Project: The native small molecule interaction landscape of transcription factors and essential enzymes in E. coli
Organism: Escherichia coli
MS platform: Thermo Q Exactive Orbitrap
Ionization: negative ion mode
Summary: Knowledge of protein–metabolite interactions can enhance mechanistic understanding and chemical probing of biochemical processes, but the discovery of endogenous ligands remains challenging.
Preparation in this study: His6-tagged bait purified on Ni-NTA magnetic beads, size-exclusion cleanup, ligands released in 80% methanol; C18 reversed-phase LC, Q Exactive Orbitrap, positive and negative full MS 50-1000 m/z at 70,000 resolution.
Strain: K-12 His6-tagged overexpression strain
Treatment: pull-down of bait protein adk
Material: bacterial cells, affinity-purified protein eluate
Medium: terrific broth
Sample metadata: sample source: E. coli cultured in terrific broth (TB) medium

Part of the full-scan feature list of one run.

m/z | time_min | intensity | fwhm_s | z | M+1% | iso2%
408.744 | 0.95 | 2.0e5 | 4 | - | - | -
124.075 | 0.95 | 2.0e5 | 5 | - | - | -
194.872 | 0.95 | 2.0e5 | 6 | - | - | -
237.097 | 0.95 | 2.0e5 | 4 | - | - | -
412.738 | 0.95 | 1.9e5 | 4 | - | - | -
250.834 | 0.97 | 3.0e6 | 5 | - | - | -
248.837 | 0.97 | 2.2e6 | 6 | - | - | -
308.793 | 0.97 | 1.7e6 | 5 | - | - | -
252.832 | 0.97 | 1.4e6 | 5 | - | - | -
160.841 | 0.97 | 1.3e6 | 5 | - | - | -
162.838 | 0.97 | 1.3e6 | 5 | - | - | -
310.790 | 0.97 | 1.1e6 | 5 | - | - | -
306.796 | 0.97 | 1.1e6 | 5 | - | - | -
366.752 | 0.97 | 1.0e6 | 5 | - | - | -
426.707 | 0.97 | 1.0e6 | 5 | - | - | -
374.765 | 0.97 | 1.0e6 | 5 | - | - | -
424.710 | 0.97 | 9.7e5 | 5 | - | - | -
134.916 | 0.97 | 8.5e5 | 7 | - | - | -
368.749 | 0.97 | 8.3e5 | 5 | - | - | -
432.724 | 0.97 | 8.1e5 | 4 | - | - | -
214.108 | 0.97 | 7.1e5 | 7 | - | - | -
492.679 | 0.97 | 6.9e5 | 4 | - | - | -
275.841 | 0.97 | 6.8e5 | 4 | - | - | -
376.762 | 0.97 | 6.7e5 | 5 | - | - | -
490.683 | 0.97 | 6.6e5 | 4 | - | - | -
434.721 | 0.97 | 6.3e5 | 4 | - | - | -
550.638 | 0.97 | 6.3e5 | 4 | - | - | -
333.800 | 0.97 | 5.6e5 | 4 | - | - | -
273.844 | 0.97 | 5.4e5 | 4 | - | - | -
428.704 | 0.97 | 5.4e5 | 4 | - | - | -
364.755 | 0.97 | 4.9e5 | 5 | - | - | -
608.596 | 0.97 | 4.7e5 | 4 | - | - | -
422.713 | 0.97 | 4.7e5 | 5 | - | - | -
484.666 | 0.97 | 4.3e5 | 4 | - | - | -
482.669 | 0.97 | 4.3e5 | 4 | - | - | -
150.947 | 0.97 | 4.2e5 | 7 | - | - | -
187.097 | 0.97 | 4.1e5 | 8 | - | - | -
312.787 | 0.97 | 3.9e5 | 5 | - | - | -
548.641 | 0.97 | 3.9e5 | 4 | - | - | -
370.746 | 0.97 | 3.9e5 | 5 | - | - | -
